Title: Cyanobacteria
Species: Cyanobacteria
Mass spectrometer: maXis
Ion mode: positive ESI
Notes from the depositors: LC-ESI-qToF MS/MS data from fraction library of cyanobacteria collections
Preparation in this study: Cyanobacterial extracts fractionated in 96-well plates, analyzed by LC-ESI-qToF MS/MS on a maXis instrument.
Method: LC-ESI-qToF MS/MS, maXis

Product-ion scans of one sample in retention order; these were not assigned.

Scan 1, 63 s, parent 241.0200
162.972	100.0%
180.984	40.7%
163.976	13.9%
164.974	12.0%
51.952	7.7%
154.936	7.7%
195.133	7.7%
111.116	7.5%
201.959	7.4%
162.883	7.2%
169.129	7.2%
148.041	7.0%
158.023	6.9%
123.007	6.7%
196.925	6.7%
112.951	6.4%
198.994	6.4%
220.950	6.4%
116.971	6.3%
127.976	6.3%
118.833	6.1%
111.074	5.6%
153.996	5.5%

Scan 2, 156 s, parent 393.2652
393.270	100.0%
290.918	63.2%
299.101	63.2%
322.939	62.1%
329.181	59.8%
278.175	58.6%
150.023	56.3%
335.195	56.3%
391.201	56.3%
317.877	55.2%
206.926	54.0%
283.344	54.0%
149.022	50.6%
273.986	49.4%
286.879	49.4%
309.131	47.1%
315.150	47.1%
289.914	46.0%
295.337	46.0%
335.920	44.8%
373.159	44.8%
337.355	43.7%
345.182	43.7%
313.168	42.5%
391.273	42.5%
309.950	41.4%
377.389	40.2%

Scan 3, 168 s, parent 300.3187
275.978	100.0%
221.118	79.2%
240.985	60.0%
235.167	57.6%
285.972	55.2%
162.967	54.4%
263.117	48.0%
162.904	43.2%
217.004	43.2%
220.031	43.2%
230.083	42.4%
281.923	41.6%
149.940	40.0%
162.034	39.2%
209.157	39.2%
259.957	39.2%
178.118	38.4%
221.012	38.4%
257.240	38.4%
195.086	37.6%
233.078	37.6%
257.977	37.6%
203.918	35.2%
100.077	34.4%
169.952	32.8%
243.927	32.8%
277.973	32.0%
229.079	31.2%
245.125	31.2%
251.943	31.2%
197.076	29.6%
220.001	29.6%

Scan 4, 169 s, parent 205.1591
178.118	100.0%
162.971	20.6%
196.127	16.0%
179.120	14.4%
184.965	14.1%
193.026	9.0%
169.155	8.2%
164.084	8.1%
174.990	7.9%
177.967	7.5%
180.102	7.3%
175.992	7.0%
180.985	7.0%
176.970	6.9%
174.059	6.8%
110.979	6.6%
164.978	6.6%
166.957	6.6%
186.078	6.5%
138.964	6.3%
176.105	6.3%
98.986	6.2%
76.016	6.0%
146.062	6.0%
203.089	5.6%
124.963	5.3%

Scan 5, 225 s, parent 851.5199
437.193	100.0%
438.195	45.3%
439.202	18.1%
659.948	6.3%
675.008	5.4%
666.385	5.3%
713.967	5.3%
333.903	5.2%
407.064	5.1%
406.349	5.0%
441.303	5.0%
772.387	5.0%
226.942	4.5%
411.876	4.5%
479.749	4.4%
701.019	4.4%
287.936	4.2%
462.176	4.2%
578.860	4.2%
611.415	4.2%
674.698	4.2%
430.107	4.0%
289.116	3.9%
300.950	3.9%
658.385	3.9%
436.177	3.5%
440.208	3.4%
437.292	3.3%
437.777	3.2%

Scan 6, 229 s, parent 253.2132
194.095	100.0%
192.029	75.9%
139.113	68.3%
174.140	67.1%
192.103	67.1%
204.933	65.8%
190.010	63.3%
226.109	63.3%
233.108	63.3%
123.081	59.5%
128.081	58.2%
214.008	58.2%
168.072	56.9%
251.197	56.9%
125.094	55.7%
250.179	55.7%
143.080	54.4%
159.007	54.4%
213.075	54.4%
109.100	53.1%
119.083	53.1%
196.908	53.1%
123.114	51.9%
251.121	50.6%
207.173	49.4%
223.105	49.4%
180.936	48.1%
217.199	48.1%
229.998	48.1%
234.937	48.1%
237.075	48.1%
192.073	46.8%
200.913	46.8%
209.911	46.8%
219.254	46.8%
247.082	46.8%

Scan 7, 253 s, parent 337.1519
257.990	100.0%
298.947	98.4%
308.926	84.1%
135.004	82.6%
260.165	82.6%
326.954	82.6%
258.282	81.0%
120.053	79.3%
271.210	79.3%
253.110	77.7%
155.080	76.2%
258.924	76.2%
226.996	74.6%
163.076	71.4%
182.108	71.4%
101.950	69.8%
133.098	69.8%
259.169	69.8%
301.210	69.8%
335.209	69.8%
139.083	68.2%
289.082	68.2%
178.945	66.7%
272.053	66.7%
281.195	66.7%
141.050	65.1%
219.128	65.1%
257.201	65.1%
297.116	65.1%
201.009	63.5%
185.782	61.9%
93.070	60.3%
99.951	60.3%
179.966	60.3%
212.921	60.3%
319.224	60.3%

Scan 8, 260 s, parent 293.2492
275.195	100.0%
209.088	41.4%
140.105	39.6%
291.189	36.9%
291.139	33.3%
241.141	32.9%
197.979	30.2%
276.198	28.8%
291.152	27.9%
291.160	27.9%
215.018	26.6%
249.067	25.7%
267.028	24.8%
167.081	23.9%
254.102	23.4%
264.070	23.4%
271.138	23.4%
214.003	23.0%
183.025	22.5%
251.067	22.1%
190.184	21.6%
247.132	21.6%
265.135	21.6%
215.944	21.2%
247.108	21.2%
277.179	21.2%
128.959	20.7%
215.041	20.7%
290.200	20.7%
97.059	20.3%
269.084	20.3%
99.085	19.8%
228.089	19.8%
232.929	19.8%
196.200	19.4%
102.087	18.9%

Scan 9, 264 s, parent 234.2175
105.033	100.0%
178.122	51.0%
145.085	41.5%
165.013	39.4%
199.095	39.4%
158.974	38.8%
218.899	37.4%
200.826	35.4%
177.163	33.3%
205.107	33.3%
135.052	32.6%
156.132	32.6%
156.959	32.6%
186.037	32.6%
162.071	31.3%
195.909	31.3%
107.050	30.6%
212.945	30.6%
217.191	29.9%
196.107	28.6%
104.053	27.9%
209.944	26.5%
97.971	25.8%
150.961	25.8%
156.981	25.2%

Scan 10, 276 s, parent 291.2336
249.183	100.0%
289.137	65.4%
233.154	42.3%
284.240	27.3%
211.098	26.9%
164.087	26.5%
267.167	24.4%
249.095	22.6%
209.082	21.8%
217.153	20.1%
107.962	19.7%
220.938	19.2%
229.111	19.2%
156.092	18.8%
161.858	18.8%
221.118	18.8%
203.099	18.4%
232.965	17.9%
242.920	17.9%
269.106	17.9%
183.108	17.5%
214.046	17.5%
219.142	17.5%
250.948	17.5%
161.135	17.1%
213.151	17.1%
45.951	16.7%
51.998	16.7%
204.096	16.2%
207.136	16.2%
251.200	16.2%
131.015	15.8%
215.048	15.8%
267.083	15.8%
214.915	15.4%
273.229	15.4%

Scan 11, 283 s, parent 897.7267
611.381	100.0%
343.176	59.4%
325.167	56.7%
211.062	55.5%
229.074	54.3%
612.380	52.1%
307.154	38.1%
247.083	35.0%
479.268	21.4%
383.174	17.4%
308.167	14.2%
371.172	13.9%
331.177	12.7%
243.091	11.6%
615.356	11.5%
199.059	10.7%
384.167	10.3%
576.371	9.8%
326.166	8.8%
327.179	8.6%
593.380	8.2%
313.168	8.0%
357.200	7.9%
344.177	7.6%
481.284	7.4%
323.149	7.2%
343.127	7.2%
226.079	7.0%
347.179	7.0%
423.202	7.0%
181.055	6.8%
343.050	6.8%
152.049	6.7%
185.034	6.7%
185.980	6.7%
261.096	6.7%

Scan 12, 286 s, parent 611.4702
325.168	100.0%
229.074	91.9%
211.064	64.5%
307.154	62.7%
247.084	59.0%
343.177	50.1%
326.172	23.7%
344.177	21.3%
230.077	17.4%
480.269	16.9%
308.158	15.7%
309.204	12.6%
193.049	12.5%
212.064	11.8%
225.078	11.5%
479.271	9.9%
383.172	9.4%
181.052	9.2%
199.059	8.8%
201.080	8.7%
217.069	8.7%
575.364	8.7%
327.187	8.6%
197.045	8.4%
261.101	8.2%
195.069	8.1%
348.193	7.8%
167.037	7.4%
259.091	6.9%
329.165	6.9%
263.786	6.7%
609.345	6.7%
213.070	6.6%
371.171	6.5%
147.048	6.2%
200.064	6.0%

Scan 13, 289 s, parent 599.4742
309.202	100.0%
310.206	85.9%
207.098	38.4%
313.175	34.3%
331.184	30.4%
208.099	24.5%
312.174	16.1%
311.214	16.0%
311.176	15.6%
234.807	12.4%
596.446	11.7%
369.223	10.6%
98.956	9.8%
291.189	9.6%
320.983	9.5%
156.142	8.9%
236.145	8.9%
292.199	8.9%
149.097	8.7%
209.100	8.7%
293.239	8.5%
310.008	8.5%
194.112	8.3%
222.116	8.3%
229.077	8.3%
287.150	8.3%
597.200	8.3%
152.081	8.2%
247.114	8.2%
133.151	8.0%
150.097	8.0%
263.127	8.0%
81.986	7.8%
421.150	7.8%
172.116	7.6%
313.007	7.6%

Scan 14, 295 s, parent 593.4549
309.203	100.0%
207.096	35.5%
310.209	27.8%
208.103	12.9%
149.093	9.5%
325.164	8.8%
575.362	7.1%
576.374	6.5%
155.102	6.1%
248.088	5.4%
300.115	5.4%
463.307	5.3%
326.175	5.1%
490.291	5.0%
343.177	4.9%
291.183	4.8%
194.131	4.7%
217.057	4.7%
268.207	4.7%
367.203	4.6%
213.096	4.5%
263.127	4.5%
384.015	4.4%
211.064	4.3%
273.177	4.3%
264.203	4.2%
462.742	4.2%
561.384	4.2%
187.029	4.1%
235.118	4.0%
573.192	4.0%
147.110	3.8%
351.006	3.8%
288.890	3.7%
311.206	3.7%
320.249	3.7%

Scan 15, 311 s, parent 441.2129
289.065	100.0%
325.170	100.0%
269.133	91.8%
370.023	67.0%
377.445	63.5%
364.140	60.0%
281.122	58.8%
164.158	57.6%
350.410	57.6%
361.221	56.5%
212.077	55.3%
331.174	55.3%
376.386	55.3%
361.047	54.1%
332.045	52.9%
358.156	52.9%
371.153	51.8%
237.075	50.6%
420.864	50.6%
438.219	50.6%
211.067	49.4%
441.214	49.4%
439.278	48.2%
209.088	47.1%
364.865	47.1%
425.054	47.1%
228.901	45.9%
244.023	45.9%
186.926	44.7%
336.159	44.7%
313.134	43.5%
360.885	43.5%
425.207	43.5%
318.879	42.4%
398.847	42.4%
422.961	42.4%

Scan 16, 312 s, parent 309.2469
207.099	100.0%
179.069	25.8%
307.224	18.5%
250.218	17.6%
208.101	17.3%
149.091	16.2%
150.095	15.5%
177.117	12.8%
289.252	10.3%
221.112	10.1%
232.007	10.1%
144.054	9.8%
166.993	9.8%
287.096	9.6%
209.100	9.4%
292.194	9.4%
248.957	9.3%
176.195	9.1%
233.048	8.9%
264.213	8.9%
266.983	8.4%
257.128	8.0%
136.970	7.8%
150.063	7.8%
232.207	7.8%
150.112	7.7%
151.074	7.7%
230.249	7.7%
268.225	7.7%
280.129	7.7%
168.948	7.5%
263.250	7.5%
278.834	7.5%
179.102	7.3%
114.990	7.1%
125.871	7.1%

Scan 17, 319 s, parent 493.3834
288.916	100.0%
388.218	100.0%
423.857	89.4%
213.052	75.8%
295.186	75.8%
359.019	75.8%
172.987	74.2%
461.184	74.2%
188.103	71.2%
437.220	71.2%
474.065	71.2%
413.265	69.7%
173.076	66.7%
330.946	66.7%
407.172	66.7%
145.094	65.1%
339.953	63.6%
382.670	63.6%
442.165	62.1%
464.764	62.1%
448.835	60.6%
455.165	60.6%
366.860	59.1%
442.202	59.1%
476.303	59.1%
229.079	57.6%
287.136	57.6%
317.172	57.6%
294.887	56.0%
399.848	56.0%
432.873	56.0%
204.043	54.5%
297.092	54.5%
336.845	53.0%
356.913	51.5%

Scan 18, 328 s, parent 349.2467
222.999	100.0%
215.136	98.2%
305.210	94.6%
289.817	92.8%
157.099	90.9%
235.133	90.9%
315.936	90.9%
206.158	89.1%
303.257	85.5%
273.147	83.7%
294.938	81.8%
331.251	81.8%
107.085	78.2%
127.115	78.2%
204.077	76.4%
107.962	74.5%
153.010	74.5%
145.109	72.8%
214.134	72.8%
300.933	72.8%
309.262	72.8%
347.150	72.8%
290.122	69.1%
301.921	69.1%
247.164	67.3%
265.119	67.3%
333.199	67.3%
341.250	67.3%
207.033	65.5%
302.886	65.5%
317.147	65.5%
347.215	65.5%
307.252	63.6%
347.178	60.0%
301.212	47.3%

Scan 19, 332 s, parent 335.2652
206.128	100.0%
247.130	44.4%
333.202	20.7%
135.078	19.7%
223.136	19.5%
207.130	16.7%
214.919	16.1%
235.128	15.9%
333.130	15.5%
252.129	12.3%
189.180	11.3%
259.110	11.1%
305.073	10.3%
292.194	9.8%
238.109	9.6%
270.068	9.6%
129.095	9.4%
192.029	9.2%
264.922	9.2%
272.024	9.2%
314.922	9.2%
289.178	8.8%
224.061	8.6%
208.134	8.4%
292.265	8.4%
324.229	8.4%
276.917	8.2%
287.234	8.2%
247.938	8.0%
276.221	8.0%
313.183	8.0%
205.110	7.9%
211.067	7.9%
231.092	7.9%
250.946	7.9%
256.299	7.9%

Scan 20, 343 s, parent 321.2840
207.098	100.0%
163.107	38.9%
303.223	30.6%
281.132	26.1%
221.054	25.1%
272.898	24.6%
102.127	24.1%
208.100	24.1%
232.223	24.1%
208.014	23.6%
218.187	23.6%
271.234	22.7%
207.036	22.2%
235.122	22.2%
290.157	22.2%
65.905	21.7%
165.024	21.7%
213.178	21.7%
301.110	21.7%
223.124	21.2%
245.226	21.2%
184.021	20.7%
212.072	20.2%
217.192	20.2%
166.097	19.7%
179.039	19.7%
195.101	19.7%
304.115	19.7%
101.002	19.2%
182.994	19.2%
219.094	19.2%
271.909	19.2%
153.092	18.7%
177.125	18.7%
235.730	18.7%
296.911	18.7%

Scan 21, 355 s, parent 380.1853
337.203	100.0%
343.223	58.4%
356.216	54.7%
355.971	39.4%
339.192	37.2%
365.774	35.8%
208.100	35.0%
191.200	34.3%
212.083	34.3%
281.890	33.6%
190.161	32.1%
320.199	32.1%
296.880	31.4%
112.993	30.7%
191.101	30.7%
246.923	29.9%
338.205	29.9%
378.416	29.9%
149.058	29.2%
258.934	27.7%
311.179	27.7%
303.198	27.0%
334.974	27.0%
236.925	26.3%
326.368	26.3%
258.150	25.6%
279.093	25.6%
323.137	25.6%
363.225	25.6%
378.225	24.8%
355.215	23.4%
319.186	22.6%

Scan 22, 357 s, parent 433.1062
431.047	100.0%
285.102	50.6%
395.067	46.4%
322.243	32.3%
321.240	31.4%
399.061	26.0%
431.226	21.3%
226.954	20.7%
140.052	18.9%
271.886	18.3%
376.167	18.3%
167.030	18.0%
325.036	18.0%
387.245	17.4%
396.068	17.4%
427.731	17.1%
321.072	16.8%
377.229	16.5%
213.125	16.2%
308.192	16.2%
282.867	15.0%
348.350	15.0%
333.101	14.7%
341.850	14.4%
397.063	14.1%
112.024	13.8%
321.181	13.8%
204.006	13.5%
193.098	13.2%
335.226	13.2%
350.846	13.2%
364.980	13.2%
384.269	13.2%
257.097	12.9%
311.296	12.9%
328.241	12.9%

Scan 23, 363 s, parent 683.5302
367.244	100.0%
343.142	64.4%
271.155	57.4%
139.949	53.5%
161.090	52.5%
403.227	50.5%
560.140	49.5%
392.478	48.5%
368.906	47.5%
569.942	46.6%
609.755	46.6%
386.183	44.6%
359.223	43.6%
371.167	43.6%
321.183	42.6%
351.245	42.6%
218.072	41.6%
243.107	40.6%
567.806	40.6%
305.101	39.6%
319.221	39.6%
320.242	39.6%
369.178	39.6%
346.154	38.6%
397.902	38.6%
240.171	37.6%
637.988	37.6%
384.156	36.6%
571.093	36.6%
614.931	36.6%
615.632	36.6%
368.253	35.7%
395.223	35.7%
440.030	34.7%
449.992	34.7%
490.847	34.7%

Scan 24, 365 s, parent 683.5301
367.244	100.0%
337.240	42.9%
235.126	40.9%
337.203	30.9%
371.157	30.9%
78.931	29.3%
374.015	28.8%
680.474	28.3%
344.260	27.2%
149.076	26.2%
239.854	26.2%
360.220	25.1%
368.252	25.1%
582.847	25.1%
651.444	24.1%
320.227	23.1%
372.153	23.1%
162.970	22.0%
383.095	20.9%
432.907	20.9%
604.155	20.9%
394.025	20.4%
663.477	20.4%
319.068	19.9%
367.749	19.9%
580.074	19.9%
236.130	19.4%
359.220	19.4%
319.225	18.9%
368.371	18.9%
464.263	18.9%
680.834	18.9%
348.223	18.3%
634.263	18.3%
279.232	16.2%
369.237	13.6%

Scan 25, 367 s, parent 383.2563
257.103	100.0%
336.185	98.5%
381.187	93.7%
381.267	93.7%
199.059	87.5%
335.106	87.5%
290.143	84.4%
203.180	79.7%
289.120	78.1%
381.349	78.1%
261.097	76.6%
181.044	75.0%
205.131	73.4%
161.098	71.9%
165.114	71.9%
267.136	71.9%
171.118	70.3%
207.053	70.3%
209.106	67.2%
348.922	67.2%
380.122	67.2%
107.083	64.0%
153.059	64.0%
302.152	64.0%
97.059	62.5%
371.211	62.5%
381.131	60.9%
195.034	59.4%
336.364	59.4%
353.207	59.4%
307.218	57.8%
213.149	56.3%
183.139	48.4%

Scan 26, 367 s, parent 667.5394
353.200	100.0%
257.105	59.6%
275.115	52.6%
239.093	51.1%
371.210	49.7%
335.188	46.8%
372.211	27.8%
354.203	23.2%
439.234	22.9%
535.328	21.6%
240.097	16.3%
285.137	12.1%
631.428	12.1%
440.240	11.1%
373.214	10.4%
336.194	10.2%
337.212	9.9%
209.088	8.6%
523.319	8.3%
376.209	8.0%
633.428	7.7%
245.102	7.3%
276.127	7.3%
194.096	6.9%
202.055	6.8%
355.203	6.8%
427.236	6.8%
258.109	6.6%
632.411	6.6%
234.019	5.9%
341.198	5.9%
232.023	5.8%
496.681	5.8%
547.328	5.8%
616.482	5.5%
170.128	5.4%

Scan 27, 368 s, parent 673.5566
359.216	100.0%
360.219	16.1%
257.112	12.3%
245.108	11.0%
246.114	9.0%
671.443	7.8%
361.228	7.7%
342.212	6.9%
339.179	6.6%
173.053	5.9%
276.120	5.9%
261.094	5.7%
341.206	5.7%
193.035	5.4%
419.156	5.4%
116.989	5.2%
145.021	5.0%
195.020	5.0%
244.061	4.9%
437.317	4.9%
354.993	4.8%
327.189	4.7%
362.253	4.7%
401.236	4.7%
159.076	4.4%
340.255	4.4%
240.002	4.3%
363.176	4.2%
263.069	4.1%
353.196	4.1%
359.107	4.1%
363.207	4.1%
158.971	4.0%
337.234	4.0%
389.181	4.0%
137.131	3.9%

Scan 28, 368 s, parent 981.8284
667.446	100.0%
239.094	93.1%
353.199	88.2%
257.105	69.3%
335.188	65.3%
371.209	51.9%
275.117	35.7%
535.328	33.5%
668.445	32.9%
439.234	22.7%
359.215	20.8%
669.450	17.1%
354.202	16.4%
536.328	13.4%
245.105	12.1%
258.108	12.1%
631.421	11.7%
673.459	10.3%
337.196	9.7%
336.188	9.5%
427.235	9.2%
227.092	8.9%
372.214	8.7%
351.186	8.4%
454.255	8.3%
333.176	8.1%
632.433	8.0%
338.217	7.8%
373.212	7.8%
260.995	7.6%
537.337	7.0%
400.953	6.8%
269.105	6.5%
647.429	6.5%
633.456	6.4%
840.905	6.4%

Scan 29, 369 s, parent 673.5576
359.217	100.0%
257.111	27.9%
360.216	20.8%
245.109	15.9%
337.238	12.4%
261.097	10.1%
357.145	9.7%
341.207	9.5%
156.140	8.6%
629.082	7.7%
118.966	7.3%
382.707	7.2%
163.802	7.0%
276.173	7.0%
296.106	7.0%
104.936	6.9%
263.073	6.9%
204.058	6.8%
353.197	6.8%
523.162	6.5%
258.123	6.3%
216.899	6.2%
279.234	6.2%
161.032	5.9%
187.070	5.9%
271.126	5.9%
109.951	5.8%
241.091	5.8%
247.085	5.8%
263.108	5.8%
275.115	5.8%
403.200	5.8%
188.076	5.7%
216.109	5.7%
225.070	5.7%
445.130	5.7%

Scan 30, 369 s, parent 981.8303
353.199	100.0%
371.207	89.9%
667.444	82.5%
257.106	67.4%
335.187	60.9%
239.096	57.3%
275.115	39.8%
535.332	38.7%
439.232	37.5%
668.451	37.5%
354.206	28.8%
359.216	23.6%
536.332	21.9%
669.453	19.5%
341.209	18.9%
631.415	14.6%
339.177	11.8%
673.464	11.2%
440.244	10.9%
259.115	10.6%
360.217	9.6%
537.326	9.6%
258.105	9.1%
514.996	9.1%
227.091	8.7%
319.193	8.7%
243.080	8.5%
275.069	8.3%
633.438	8.3%
374.316	7.9%
554.358	7.9%
213.073	7.7%
579.356	7.7%
668.028	7.7%
632.435	7.6%
643.207	7.6%
